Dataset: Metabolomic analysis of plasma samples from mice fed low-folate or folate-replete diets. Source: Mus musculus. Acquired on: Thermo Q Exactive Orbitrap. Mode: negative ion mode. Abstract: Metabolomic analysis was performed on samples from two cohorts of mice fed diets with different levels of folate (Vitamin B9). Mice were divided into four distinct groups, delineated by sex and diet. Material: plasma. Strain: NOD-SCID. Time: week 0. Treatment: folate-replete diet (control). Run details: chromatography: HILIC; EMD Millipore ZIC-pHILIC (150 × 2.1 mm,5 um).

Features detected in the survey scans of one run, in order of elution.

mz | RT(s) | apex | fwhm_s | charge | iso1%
625.262 | 388 | 4.5e4 | 18 | - | -
342.136 | 388 | 3.9e4 | 42 | - | -
144.046 | 388 | 3.9e4 | 64 | - | -
496.123 | 389 | 9.2e4 | 24 | - | -
203.008 | 389 | 6.3e4 | 11 | - | -
316.111 | 389 | 5.7e4 | 18 | - | -
861.556 | 389 | 5.3e4 | 23 | 1 | 62
440.873 | 389 | 4.7e4 | 32 | - | -
254.104 | 389 | 4.5e4 | 138 | - | -
330.001 | 389 | 4.3e4 | 20 | - | -
596.123 | 389 | 4.2e4 | 19 | - | -
190.055 | 389 | 4.2e4 | 15 | - | -
310.097 | 391 | 1.9e5 | 19 | 1 | 13
408.091 | 391 | 1.4e5 | 18 | - | -
226.068 | 391 | 1.1e5 | 26 | - | -
253.050 | 391 | 1.0e5 | 15 | - | -
419.012 | 391 | 4.3e4 | 21 | - | -
181.088 | 391 | 3.9e4 | 129 | - | -
232.925 | 392 | 4.5e5 | 26 | - | -
340.131 | 392 | 1.3e5 | 11 | - | -
154.051 | 392 | 1.0e5 | 17 | - | -
292.892 | 392 | 8.2e4 | 26 | - | -
137.025 | 392 | 6.6e4 | 15 | - | -
233.925 | 392 | 6.2e4 | 27 | - | -
109.041 | 392 | 5.8e4 | 76 | - | -
169.087 | 392 | 5.8e4 | 28 | - | -
337.899 | 392 | 4.6e4 | 38 | - | -
324.006 | 392 | 4.4e4 | 28 | - | -
562.973 | 392 | 4.4e4 | 15 | - | -
265.094 | 392 | 4.2e4 | 21 | - | -
495.120 | 393 | 4.3e5 | 24 | - | -
322.010 | 393 | 3.6e5 | 29 | - | -
136.041 | 393 | 2.6e5 | 14 | 1 | 9
182.013 | 393 | 1.9e5 | 12 | - | -
265.057 | 393 | 1.6e5 | 29 | - | -
328.024 | 393 | 1.5e5 | 25 | - | -
201.114 | 393 | 1.1e5 | 21 | - | -
173.046 | 393 | 7.5e4 | 144 | - | -
273.062 | 393 | 5.5e4 | 14 | - | -
234.922 | 393 | 5.0e4 | 25 | - | -
484.994 | 393 | 4.9e4 | 25 | - | -
206.047 | 394 | 2.0e5 | 20 | - | -
411.091 | 394 | 6.8e4 | 28 | - | -
433.115 | 394 | 6.3e4 | 27 | - | -
362.113 | 394 | 5.6e4 | 13 | - | -
281.032 | 394 | 4.8e4 | 25 | - | -
208.935 | 394 | 4.1e4 | 32 | - | -
348.088 | 395 | 3.5e5 | 24 | 1 | 15
392.127 | 397 | 1.0e5 | 29 | - | -
319.068 | 397 | 5.5e4 | 13 | - | -
240.891 | 397 | 4.4e4 | 13 | - | -
301.141 | 397 | 4.0e4 | 17 | - | -
303.766 | 398 | 4.1e4 | 40 | - | -
331.030 | 399 | 6.3e4 | 17 | - | -
185.057 | 399 | 6.0e4 | 17 | - | -
169.062 | 399 | 4.9e4 | 18 | - | -
194.058 | 400 | 1.1e5 | 13 | - | -
82.030 | 400 | 7.7e4 | 13 | - | -
343.993 | 400 | 5.4e4 | 11 | - | -
145.062 | 400 | 5.0e4 | 15 | - | -
150.068 | 400 | 5.0e4 | 18 | - | -
414.109 | 400 | 4.4e4 | 31 | - | -
182.046 | 400 | 4.2e4 | 22 | - | -
317.996 | 401 | 1.1e5 | 11 | - | -
127.052 | 401 | 5.9e4 | 22 | - | -
340.105 | 401 | 5.0e4 | 14 | - | -
361.039 | 401 | 5.0e4 | 14 | - | -
439.016 | 401 | 4.7e4 | 12 | - | -
242.079 | 403 | 3.6e5 | 13 | 1 | 11
305.071 | 403 | 9.9e4 | 17 | - | -
142.051 | 403 | 7.2e4 | 19 | - | -
159.078 | 403 | 6.2e4 | 20 | - | -
395.974 | 403 | 5.7e4 | 14 | 1 | 42
126.020 | 404 | 4.0e5 | 14 | 1 | 7
249.008 | 404 | 3.1e5 | 15 | 1 | 10
183.030 | 404 | 7.1e4 | 19 | - | -
105.936 | 405 | 3.7e5 | 241 | - | -
226.036 | 405 | 6.7e4 | 17 | - | -
124.986 | 405 | 5.9e4 | 14 | - | -
141.067 | 405 | 5.3e4 | 15 | - | -
220.147 | 406 | 9.0e4 | 172 | - | -
180.053 | 406 | 8.1e4 | 13 | - | -
199.038 | 406 | 4.6e4 | 12 | - | -
300.987 | 407 | 1.3e5 | 17 | - | -
116.035 | 407 | 9.6e4 | 15 | - | -
294.766 | 408 | 2.3e5 | 40 | - | -
308.078 | 408 | 2.1e5 | 15 | 1 | 21
345.013 | 408 | 1.4e5 | 13 | - | -
292.768 | 408 | 1.4e5 | 40 | - | -
120.039 | 408 | 8.0e4 | 14 | - | -
222.890 | 408 | 6.5e4 | 13 | - | -
454.912 | 408 | 6.0e4 | 14 | - | -
125.028 | 408 | 5.7e4 | 13 | - | -
222.013 | 408 | 5.2e4 | 14 | - | -
295.141 | 408 | 4.5e4 | 18 | - | -
223.029 | 410 | 3.9e5 | 19 | - | -
376.935 | 410 | 2.8e5 | 15 | 1 | 15
185.043 | 410 | 2.2e5 | 14 | - | -
101.025 | 410 | 1.7e5 | 17 | - | -
113.025 | 410 | 1.2e5 | 15 | - | -
367.038 | 410 | 1.1e5 | 11 | - | -
301.006 | 410 | 7.7e4 | 14 | - | -
291.090 | 410 | 6.8e4 | 11 | - | -
318.997 | 410 | 6.6e4 | 19 | - | -
335.116 | 410 | 4.9e4 | 9 | - | -
93.046 | 411 | 3.8e5 | 7 | - | -
327.131 | 411 | 2.9e5 | 11 | 1 | 14
298.957 | 411 | 1.7e5 | 14 | - | -
173.057 | 411 | 1.6e5 | 19 | - | -
125.991 | 411 | 1.6e5 | 12 | - | -
247.064 | 411 | 1.3e5 | 11 | - | -
267.035 | 411 | 8.2e4 | 15 | - | -
92.022 | 411 | 6.7e4 | 167 | - | -
289.018 | 411 | 4.6e4 | 13 | - | -
223.009 | 412 | 2.1e5 | 17 | - | -
79.957 | 412 | 1.5e5 | 15 | - | -
296.764 | 412 | 1.4e5 | 41 | - | -
278.125 | 412 | 1.2e5 | 17 | - | -
225.036 | 412 | 1.0e5 | 15 | - | -
130.051 | 412 | 8.6e4 | 17 | - | -
202.969 | 412 | 8.5e4 | 14 | - | -
199.098 | 412 | 7.2e4 | 43 | - | -
336.080 | 412 | 4.5e4 | 12 | - | -
298.762 | 412 | 4.1e4 | 40 | - | -
287.798 | 412 | 3.9e4 | 64 | - | -
167.035 | 413 | 1.7e5 | 12 | - | -
124.996 | 413 | 1.4e5 | 9 | - | -
124.995 | 413 | 1.2e5 | 13 | - | -
236.932 | 413 | 9.0e4 | 19 | - | -
203.068 | 413 | 7.8e4 | 18 | - | -
159.018 | 413 | 6.1e4 | 13 | - | -
74.025 | 413 | 5.7e4 | 37 | - | -
155.108 | 413 | 4.9e4 | 132 | - | -
110.025 | 413 | 4.1e4 | 64 | - | -
179.002 | 414 | 8.8e4 | 14 | - | -
225.969 | 414 | 5.8e4 | 14 | - | -
369.062 | 415 | 2.8e5 | 11 | 1 | 14
234.935 | 415 | 1.3e5 | 18 | - | -
373.079 | 415 | 5.7e4 | 25 | - | -
152.036 | 415 | 4.9e4 | 155 | - | -
365.137 | 415 | 4.3e4 | 17 | - | -
167.054 | 415 | 3.9e4 | 87 | - | -
244.060 | 417 | 6.3e4 | 14 | - | -
270.062 | 417 | 5.5e4 | 12 | - | -
183.041 | 417 | 4.9e4 | 17 | - | -
265.045 | 418 | 3.0e5 | 13 | 1 | 12
305.037 | 418 | 6.2e4 | 13 | - | -
454.151 | 418 | 4.8e4 | 12 | - | -
290.030 | 418 | 4.0e4 | 56 | - | -
216.099 | 419 | 3.9e5 | 14 | 1 | 9
173.093 | 419 | 1.2e5 | 15 | - | -
487.133 | 419 | 4.0e4 | 9 | - | -
102.056 | 420 | 2.2e5 | 13 | - | -
569.166 | 420 | 5.3e4 | 30 | - | -
185.023 | 420 | 5.0e4 | 17 | - | -
140.978 | 420 | 4.0e4 | 64 | - | -
139.007 | 421 | 4.5e5 | 15 | - | -
207.831 | 421 | 2.4e5 | 108 | - | -
220.937 | 421 | 6.6e4 | 73 | - | -
320.048 | 421 | 5.7e4 | 12 | - | -
376.072 | 421 | 5.4e4 | 14 | - | -
320.896 | 421 | 5.2e4 | 39 | - | -
361.008 | 421 | 4.4e4 | 20 | - | -
151.026 | 423 | 3.6e5 | 4 | - | -
230.104 | 423 | 1.4e5 | 19 | - | -
161.010 | 423 | 1.2e5 | 13 | - | -
233.925 | 423 | 8.0e4 | 14 | - | -
168.042 | 423 | 4.7e4 | 13 | - | -
173.958 | 424 | 3.3e5 | 13 | 1 | 13
179.057 | 424 | 2.8e5 | 15 | - | -
174.955 | 424 | 1.8e5 | 15 | - | -
155.947 | 424 | 1.4e5 | 14 | 1 | 20
156.945 | 424 | 1.1e5 | 12 | - | -
103.999 | 424 | 7.8e4 | 124 | - | -
234.922 | 424 | 5.3e4 | 19 | - | -
228.932 | 424 | 5.2e4 | 56 | - | -
134.865 | 425 | 5.1e5 | 25 | - | -
358.881 | 425 | 6.6e4 | 58 | - | -
280.903 | 425 | 6.6e4 | 63 | - | -
185.869 | 425 | 6.1e4 | 47 | - | -
188.940 | 425 | 5.3e4 | 60 | - | -
139.007 | 426 | 5.1e5 | 9 | - | -
117.075 | 426 | 4.6e5 | 5 | - | -
290.038 | 426 | 1.1e5 | 17 | - | -
287.041 | 426 | 1.0e5 | 13 | - | -
285.062 | 426 | 7.5e4 | 13 | - | -
317.052 | 426 | 5.5e4 | 17 | - | -
187.867 | 426 | 5.3e4 | 53 | - | -
209.828 | 426 | 4.1e4 | 70 | - | -
128.072 | 427 | 2.0e5 | 14 | - | -
233.078 | 427 | 1.2e5 | 12 | - | -
298.914 | 427 | 9.6e4 | 63 | - | -
122.968 | 427 | 7.0e4 | 61 | - | -
94.983 | 427 | 5.7e4 | 25 | - | -
377.143 | 427 | 4.6e4 | 64 | - | -
293.115 | 429 | 4.6e5 | 15 | 1 | 18
75.009 | 429 | 3.9e5 | 13 | - | -
158.046 | 429 | 3.5e5 | 14 | 1 | 8
189.077 | 429 | 1.2e5 | 25 | - | -
180.034 | 429 | 1.0e5 | 13 | - | -
143.047 | 429 | 9.8e4 | 12 | - | -
242.044 | 429 | 9.2e4 | 15 | - | -
116.067 | 429 | 8.5e4 | 9 | - | -
215.068 | 429 | 6.1e4 | 14 | - | -
265.093 | 429 | 5.6e4 | 11 | - | -
129.020 | 430 | 4.4e5 | 8 | - | -
299.137 | 430 | 1.5e5 | 17 | - | -
194.069 | 430 | 8.2e4 | 14 | - | -
136.992 | 430 | 5.9e4 | 91 | - | -
153.093 | 430 | 5.3e4 | 20 | - | -
151.019 | 430 | 5.3e4 | 19 | - | -
327.160 | 430 | 4.6e4 | 13 | - | -
116.066 | 430 | 4.6e4 | 9 | - | -
223.799 | 431 | 3.1e5 | 108 | - | -
217.109 | 431 | 1.7e5 | 15 | - | -
255.133 | 431 | 9.3e4 | 17 | - | -
157.026 | 431 | 9.3e4 | 13 | - | -
241.120 | 431 | 5.5e4 | 17 | - | -
470.010 | 431 | 4.2e4 | 62 | - | -
171.067 | 432 | 2.8e5 | 18 | 1 | 11
136.863 | 432 | 2.7e5 | 87 | - | -
221.801 | 432 | 2.5e5 | 108 | - | -
225.796 | 432 | 1.8e5 | 109 | - | -
127.077 | 432 | 1.3e5 | 20 | - | -
113.036 | 432 | 6.8e4 | 18 | - | -
117.069 | 432 | 5.8e4 | 13 | - | -
197.082 | 432 | 4.7e4 | 25 | - | -
138.860 | 432 | 4.4e4 | 28 | - | -
253.036 | 433 | 2.3e5 | 14 | 1 | 17
190.073 | 433 | 8.4e4 | 14 | - | -
121.082 | 433 | 7.0e4 | 12 | - | -
252.920 | 433 | 5.4e4 | 20 | - | -
248.925 | 434 | 3.4e5 | 20 | - | -
250.923 | 434 | 2.5e5 | 20 | - | -
147.030 | 434 | 1.8e5 | 19 | - | -
137.061 | 434 | 1.8e5 | 13 | - | -
108.020 | 434 | 1.1e5 | 14 | - | -
181.051 | 434 | 5.3e4 | 15 | - | -
253.020 | 436 | 5.1e5 | 15 | - | -
330.997 | 436 | 3.1e5 | 15 | 1 | 11
239.959 | 436 | 1.8e5 | 18 | - | -
408.975 | 436 | 8.6e4 | 14 | - | -
152.987 | 436 | 6.2e4 | 13 | - | -
362.115 | 436 | 6.1e4 | 13 | - | -
184.062 | 436 | 5.5e4 | 139 | - | -
179.022 | 436 | 5.3e4 | 12 | - | -
282.118 | 436 | 4.8e4 | 19 | - | -
116.078 | 436 | 4.6e4 | 12 | - | -
173.009 | 437 | 3.6e5 | 14 | - | -
632.176 | 437 | 3.5e5 | 130 | 1 | 43
152.024 | 437 | 2.8e5 | 14 | - | -
325.042 | 437 | 1.5e5 | 11 | - | -
252.023 | 437 | 1.4e5 | 15 | - | -
213.001 | 437 | 1.1e5 | 13 | - | -
340.071 | 437 | 6.3e4 | 13 | - | -
426.986 | 437 | 5.8e4 | 13 | - | -
195.030 | 437 | 4.4e4 | 18 | - | -
303.060 | 437 | 4.0e4 | 11 | - | -
294.994 | 438 | 1.5e5 | 18 | - | -
372.972 | 438 | 1.5e5 | 18 | - | -
122.976 | 438 | 1.4e5 | 86 | - | -
349.008 | 438 | 1.1e5 | 15 | - | -
151.032 | 438 | 1.1e5 | 13 | - | -
330.001 | 438 | 8.3e4 | 14 | - | -
241.958 | 438 | 8.2e4 | 19 | - | -
390.982 | 438 | 6.3e4 | 19 | - | -
204.914 | 438 | 6.2e4 | 51 | - | -
228.088 | 438 | 4.3e4 | 35 | - | -
103.004 | 438 | 4.2e4 | 28 | - | -
281.115 | 439 | 2.7e5 | 20 | - | -
371.976 | 439 | 3.9e4 | 21 | - | -
162.961 | 440 | 7.4e4 | 64 | - | -
181.037 | 441 | 1.7e5 | 14 | - | -
304.067 | 441 | 6.6e4 | 15 | - | -
471.101 | 441 | 6.5e4 | 11 | - | -
312.012 | 441 | 3.9e4 | 57 | - | -
250.073 | 443 | 3.0e5 | 18 | 1 | 13
216.088 | 443 | 8.1e4 | 22 | - | -
125.036 | 443 | 5.5e4 | 39 | - | -
305.030 | 444 | 8.2e4 | 9 | - | -
156.067 | 444 | 4.3e4 | 78 | - | -
187.098 | 445 | 2.1e5 | 22 | - | -
171.042 | 445 | 7.5e4 | 17 | - | -
81.046 | 445 | 4.1e4 | 21 | - | -
315.073 | 446 | 1.6e5 | 31 | 1 | 17
140.072 | 446 | 1.3e5 | 133 | - | -
227.104 | 446 | 6.4e4 | 35 | - | -
134.973 | 446 | 5.2e4 | 48 | - | -
364.085 | 446 | 4.7e4 | 11 | - | -
404.939 | 447 | 1.6e5 | 12 | 1 | 18
345.024 | 447 | 1.0e5 | 11 | - | -
174.978 | 447 | 7.5e4 | 11 | - | -
366.081 | 447 | 6.5e4 | 19 | - | -
260.013 | 447 | 5.0e4 | 9 | - | -
132.067 | 447 | 4.9e4 | 13 | - | -
300.040 | 449 | 2.6e5 | 62 | - | -
326.962 | 449 | 2.3e5 | 11 | - | -
288.022 | 449 | 1.5e5 | 9 | - | -
298.094 | 449 | 1.2e5 | 14 | - | -
194.940 | 449 | 8.4e4 | 59 | - | -
493.033 | 449 | 7.5e4 | 12 | - | -
529.066 | 449 | 4.8e4 | 18 | - | -
154.049 | 449 | 4.5e4 | 12 | - | -
294.036 | 449 | 4.5e4 | 11 | - | -
175.073 | 449 | 4.3e4 | 12 | - | -
251.102 | 450 | 1.5e5 | 11 | - | -
257.116 | 450 | 7.7e4 | 11 | - | -
325.145 | 450 | 6.5e4 | 12 | - | -
94.983 | 450 | 5.2e4 | 31 | - | -
119.067 | 450 | 5.2e4 | 13 | - | -
227.093 | 450 | 5.1e4 | 98 | - | -
209.067 | 451 | 1.2e5 | 15 | - | -
205.072 | 451 | 4.9e4 | 36 | - | -
411.091 | 451 | 4.0e4 | 58 | - | -
209.091 | 452 | 6.4e4 | 12 | - | -
243.088 | 452 | 4.9e4 | 63 | - | -
116.929 | 453 | 5.9e4 | 139 | - | -
181.018 | 453 | 5.7e4 | 11 | - | -
234.992 | 453 | 4.6e4 | 18 | - | -
317.113 | 453 | 4.0e4 | 6 | - | -
219.172 | 455 | 3.9e4 | 13 | - | -
249.008 | 456 | 2.2e5 | 17 | 1 | 11
966.132 | 456 | 5.7e4 | 25 | - | -
413.137 | 456 | 5.6e4 | 22 | - | -
242.104 | 456 | 4.7e4 | 73 | - | -
369.111 | 457 | 6.8e4 | 21 | - | -
361.075 | 457 | 6.6e4 | 13 | - | -
151.062 | 458 | 3.0e5 | 12 | - | -
376.072 | 458 | 1.1e5 | 14 | - | -
870.019 | 458 | 9.3e4 | 14 | - | -
310.130 | 458 | 7.3e4 | 70 | - | -
111.020 | 458 | 6.6e4 | 19 | - | -
967.133 | 458 | 6.0e4 | 9 | - | -
308.082 | 458 | 4.7e4 | 19 | - | -
187.036 | 458 | 4.7e4 | 14 | - | -
255.036 | 458 | 4.1e4 | 11 | - | -
242.042 | 459 | 2.0e5 | 19 | - | -
333.013 | 459 | 1.1e5 | 11 | - | -
157.051 | 459 | 1.0e5 | 70 | - | -
165.093 | 459 | 7.5e4 | 154 | - | -
354.084 | 459 | 6.7e4 | 15 | - | -
308.014 | 459 | 6.4e4 | 20 | - | -
310.097 | 459 | 5.7e4 | 14 | - | -
258.015 | 459 | 4.6e4 | 21 | - | -
180.057 | 459 | 4.0e4 | 13 | - | -
286.913 | 459 | 4.0e4 | 31 | - | -
241.131 | 459 | 3.9e4 | 12 | - | -
139.007 | 460 | 3.8e5 | 11 | - | -
966.689 | 460 | 1.8e5 | 24 | - | -
271.094 | 460 | 1.7e5 | 19 | - | -
795.242 | 460 | 1.7e5 | 13 | 1 | 47
415.133 | 460 | 1.2e5 | 13 | - | -
966.244 | 460 | 1.2e5 | 22 | 3 | 174
180.060 | 460 | 1.1e5 | 12 | - | -
239.093 | 460 | 1.0e5 | 22 | - | -
119.050 | 460 | 1.0e5 | 13 | - | -
180.059 | 460 | 8.6e4 | 8 | - | -
594.212 | 460 | 8.6e4 | 12 | 1 | 33
201.077 | 460 | 6.6e4 | 100 | - | -
329.125 | 460 | 6.5e4 | 78 | - | -
421.080 | 460 | 6.0e4 | 17 | - | -
869.417 | 460 | 4.5e4 | 20 | - | -
157.026 | 460 | 4.5e4 | 11 | - | -
217.120 | 462 | 3.5e5 | 12 | 1 | 11
287.125 | 462 | 3.1e5 | 18 | 1 | 13
142.999 | 462 | 2.0e5 | 41 | - | -
405.105 | 462 | 2.0e5 | 12 | 1 | 19
138.023 | 462 | 1.7e5 | 11 | - | -
409.125 | 462 | 1.4e5 | 11 | - | -
869.919 | 462 | 1.4e5 | 11 | - | -
869.719 | 462 | 1.1e5 | 27 | - | -
967.023 | 462 | 9.1e4 | 25 | - | -
233.925 | 462 | 7.9e4 | 28 | - | -
310.903 | 462 | 7.1e4 | 51 | - | -
362.019 | 462 | 6.6e4 | 11 | - | -
870.119 | 462 | 6.5e4 | 20 | - | -
181.064 | 462 | 6.1e4 | 13 | - | -
269.000 | 462 | 5.9e4 | 13 | - | -
265.074 | 462 | 4.4e4 | 7 | - | -
386.183 | 462 | 4.2e4 | 36 | - | -
168.078 | 463 | 4.9e5 | 14 | 1 | 8
189.091 | 463 | 3.7e5 | 14 | - | -
399.098 | 463 | 1.9e5 | 12 | 1 | 26
403.178 | 463 | 1.7e5 | 12 | - | -
269.115 | 463 | 1.5e5 | 17 | - | -
432.010 | 463 | 1.4e5 | 14 | - | -
127.898 | 463 | 1.4e5 | 96 | - | -
414.000 | 463 | 8.1e4 | 14 | - | -
887.567 | 463 | 8.1e4 | 43 | 1 | 48
392.147 | 463 | 6.5e4 | 12 | - | -
870.319 | 463 | 5.4e4 | 15 | - | -
372.095 | 463 | 5.1e4 | 19 | - | -
371.135 | 463 | 4.6e4 | 12 | - | -
363.057 | 463 | 4.4e4 | 14 | - | -
384.001 | 463 | 4.4e4 | 14 | - | -
370.870 | 463 | 4.1e4 | 24 | - | -
179.057 | 464 | 4.9e5 | 20 | - | -
163.041 | 464 | 2.3e5 | 12 | - | -
401.183 | 464 | 2.2e5 | 15 | - | -
141.067 | 464 | 2.0e5 | 20 | - | -
